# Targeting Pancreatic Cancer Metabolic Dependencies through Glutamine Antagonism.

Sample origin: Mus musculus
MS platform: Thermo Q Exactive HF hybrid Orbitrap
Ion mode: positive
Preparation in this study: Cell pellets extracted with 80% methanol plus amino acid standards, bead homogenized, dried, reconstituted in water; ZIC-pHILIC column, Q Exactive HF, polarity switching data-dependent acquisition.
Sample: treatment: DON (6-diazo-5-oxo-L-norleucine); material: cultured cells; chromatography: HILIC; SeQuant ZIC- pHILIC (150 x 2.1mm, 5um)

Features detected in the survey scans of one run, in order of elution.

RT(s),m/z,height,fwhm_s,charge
1485,592.8269,1.8e6,23,1
1485,614.8086,1.5e6,22,1
1485,654.8270,1.5e6,23,1
1485,764.7363,1.4e6,20,-
1485,676.8091,1.4e6,23,1
1485,698.7648,1.2e6,22,1
1485,358.8913,1.0e6,27,-
1485,698.7911,9.3e5,22,1
1485,548.8630,9.1e5,28,1
1485,541.8176,7.4e5,22,1
1485,625.7860,7.3e5,18,1
1485,499.8261,6.6e5,22,-
1485,782.7723,6.3e5,20,-
1485,122.0031,5.5e5,18,-
1485,526.8815,5.4e5,28,-
1485,800.8090,5.2e5,27,1
1485,519.8362,5.0e5,22,-
1485,742.7544,5.0e5,22,-
1485,804.7546,4.7e5,22,-
1485,826.7362,4.5e5,20,1
1485,711.7555,4.3e5,20,-
1485,760.7906,4.0e5,25,1
1485,780.8000,3.9e5,18,-
1485,718.7996,3.9e5,20,-
1485,634.8176,3.6e5,22,-
1485,121.9802,3.4e5,27,-
1485,550.8363,3.4e5,22,-
1485,539.8448,3.2e5,23,-
1487,128.9534,3.0e8,37,1
1487,168.9457,2.6e7,37,-
1487,552.8089,7.5e6,23,1
1487,402.8813,5.7e6,30,1
1487,464.8813,1.2e6,28,1
1487,632.8451,1.0e6,25,1
1487,605.7899,8.3e5,18,1
1487,716.8272,8.2e5,23,1
1487,380.8983,7.3e5,28,-
1487,738.8093,7.0e5,23,1
1487,466.8412,6.7e5,22,1
1487,906.7735,5.9e5,18,1
1487,720.7723,5.8e5,23,1
1487,122.0016,5.2e5,18,-
1487,870.7008,5.1e5,16,-
1487,413.8587,4.5e5,22,-
1487,678.7674,4.4e5,20,-
1487,572.8046,4.1e5,18,-
1487,561.8263,3.9e5,18,-
1487,466.8540,3.0e5,23,-
1487,656.7996,3.0e5,18,-
1489,252.9277,1.9e6,32,-
1489,128.9272,1.1e6,28,-
1489,435.8540,4.6e5,25,-
1489,884.7913,4.0e5,23,1
1489,623.8261,3.7e5,16,-
1489,749.7997,3.7e5,16,-
1489,519.8231,3.6e5,20,-
1489,129.0061,3.2e5,18,-
1491,122.0041,4.4e5,11,-
1491,665.8177,4.0e5,23,1
1491,78.0936,3.9e5,17,-
1491,122.0262,3.7e5,12,-
1491,121.9817,3.5e5,17,-
1491,707.8083,3.3e5,20,-
1491,78.0714,3.2e5,15,-
1493,252.0247,4.5e5,47,-
1497,129.0071,3.1e5,11,-
1498,128.9802,1.0e6,14,-
1501,128.9277,5.1e5,11,-
1505,128.9804,4.7e5,8,-
1505,296.0505,3.0e5,52,-
1507,128.9279,3.0e5,6,-
1523,213.0981,9.6e5,18,-
1537,213.0981,1.3e6,16,-
1538,250.8913,3.0e5,10,-
1540,144.9275,1.8e6,16,-
1548,160.9013,2.1e6,50,-
1558,94.9301,2.4e6,25,-
1560,250.0507,5.8e6,61,1
1560,176.8752,3.9e6,29,1
1560,213.0980,1.2e6,6,-
1560,243.9804,1.1e6,29,1
1560,198.9227,5.6e5,28,-
1560,96.9282,4.0e5,23,-
1571,213.0981,1.3e6,11,-
1591,144.9275,1.5e6,35,-
1605,213.0980,1.6e6,35,-
1633,213.0980,1.7e6,28,-
1660,213.0980,1.8e6,37,-
1680,213.0979,1.8e6,28,-
1713,213.0979,1.8e6,22,-
1726,213.0979,2.0e6,8,-
1739,213.0979,2.0e6,19,-
1766,213.0979,2.0e6,21,-
1773,213.0978,2.1e6,14,-
